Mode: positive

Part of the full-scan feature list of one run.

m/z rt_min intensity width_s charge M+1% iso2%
243.890 15.10 8.3e1 42 - - -
139.992 15.11 2.1e2 54 - - -
112.520 15.13 8.6e1 49 - - -
100.510 15.18 2.3e2 47 - - -
143.965 15.18 1.1e2 49 - - -
112.018 15.20 4.5e2 55 - - -
182.970 15.20 7.8e1 7 - - -
111.017 15.22 8.2e2 63 - - -
140.999 15.22 9.2e1 22 - - -
141.964 15.23 9.2e1 5 - - -
182.973 15.24 9.8e1 4 - - -
141.989 15.25 1.1e2 9 - - -
111.523 15.26 1.5e2 51 - - -
113.018 15.29 9.5e1 47 - - -
593.280 15.31 3.6e2 4 1 51 15
140.999 15.31 7.6e1 11 - - -
593.284 15.32 4.8e2 4 1 39 12
184.991 15.32 1.2e2 66 - - -
243.893 15.37 6.9e1 7 - - -
141.976 15.38 1.5e2 3 - - -
795.587 15.40 1.4e2 13 - - -
615.506 15.40 1.2e2 15 - - -
799.541 15.41 3.9e2 12 - - -
182.973 15.42 8.3e1 5 - - -
800.545 15.43 2.0e2 13 1 37 -
794.585 15.45 2.6e2 13 - - -
616.518 15.46 7.9e1 6 - - -
141.964 15.47 1.1e2 6 - - -
110.020 15.48 7.2e1 62 - - -
182.974 15.52 7.5e1 19 - - -
593.280 15.59 6.6e1 3 1 32 -
963.611 15.60 7.6e1 14 - - -
600.422 15.60 6.6e1 3 1 52 -
384.356 15.62 8.4e1 3 - - -
406.334 15.68 1.6e2 9 - - -
338.346 15.69 3.3e2 9 1 28 4
578.570 15.70 7.3e1 15 - - -
591.507 15.74 2.8e2 11 - - -
486.264 15.74 1.5e2 11 2 55 -
592.519 15.75 1.4e2 4 - - -
953.570 15.75 1.1e2 11 - - -
487.265 15.75 8.2e1 11 1 32 -
946.620 15.75 6.7e1 4 - - -
937.592 15.76 1.5e3 10 1 51 17
485.265 15.77 6.9e1 11 - - -
552.556 15.77 6.7e1 13 - - -
932.637 15.79 8.3e2 10 1 52 19
906.567 15.79 6.7e1 6 - - -
395.226 15.80 1.4e2 4 - - -
911.540 15.80 8.3e1 12 - - -
406.332 15.80 7.2e1 3 1 35 -
578.564 15.80 6.8e1 5 - - -
954.572 15.80 6.5e1 11 - - -
141.963 15.85 9.0e1 6 - - -
813.511 15.95 8.8e1 6 - - -
284.298 15.97 3.5e2 3 1 20 -
580.585 15.97 7.9e1 48 - - -
600.421 15.99 6.8e1 5 1 59 -
600.428 16.00 8.2e1 5 - - -
578.571 16.02 7.0e1 34 1 61 -
367.290 16.03 1.9e2 3 - - -
310.306 16.04 1.3e3 3 - - -
311.318 16.04 4.0e2 3 1 16 -
592.584 16.04 7.4e1 16 - - -
564.554 16.05 7.5e1 31 1 50 -
566.568 16.05 7.3e1 61 1 48 -
780.560 16.17 1.6e2 14 1 53 -
338.347 16.17 7.3e1 26 - - -
336.328 16.19 4.6e2 4 1 27 -
319.304 16.19 1.0e2 4 - - -
566.573 16.21 6.5e1 5 - - -
932.646 16.24 7.1e1 4 - - -
932.634 16.27 6.9e1 9 - - -
607.301 16.32 9.4e1 3 - - -
594.603 16.35 6.7e1 13 1 53 -
592.580 16.43 7.1e1 10 - - -
101.072 16.53 1.4e2 69 - - -
624.202 16.54 9.5e1 6 - - -
610.190 16.55 2.4e2 9 - - -
625.210 16.55 6.6e1 9 - - -
612.189 16.57 1.0e2 7 1 43 28
611.192 16.57 1.4e2 9 - - -
624.210 16.57 9.8e1 5 - - -
413.267 16.67 8.9e2 4 1 29 -
391.285 16.67 6.4e2 4 1 25 -
803.550 16.67 2.2e2 3 1 53 -
149.026 16.67 1.9e2 4 - - -
279.164 16.67 7.8e1 3 - - -
392.294 16.68 1.7e2 4 - - -
429.250 16.68 7.9e1 4 1 26 -
393.302 16.69 2.8e2 3 - - -
371.310 16.69 7.3e1 4 - - -
592.583 16.79 7.0e1 29 - - -
540.167 16.84 6.9e1 5 - - -
536.167 16.85 1.3e3 5 1 51 38
541.128 16.85 2.6e2 6 1 51 -
550.188 16.85 1.9e2 6 - - -
551.186 16.85 1.2e2 6 - - -
557.103 16.85 1.1e2 5 - - -
552.185 16.85 7.7e1 6 - - -
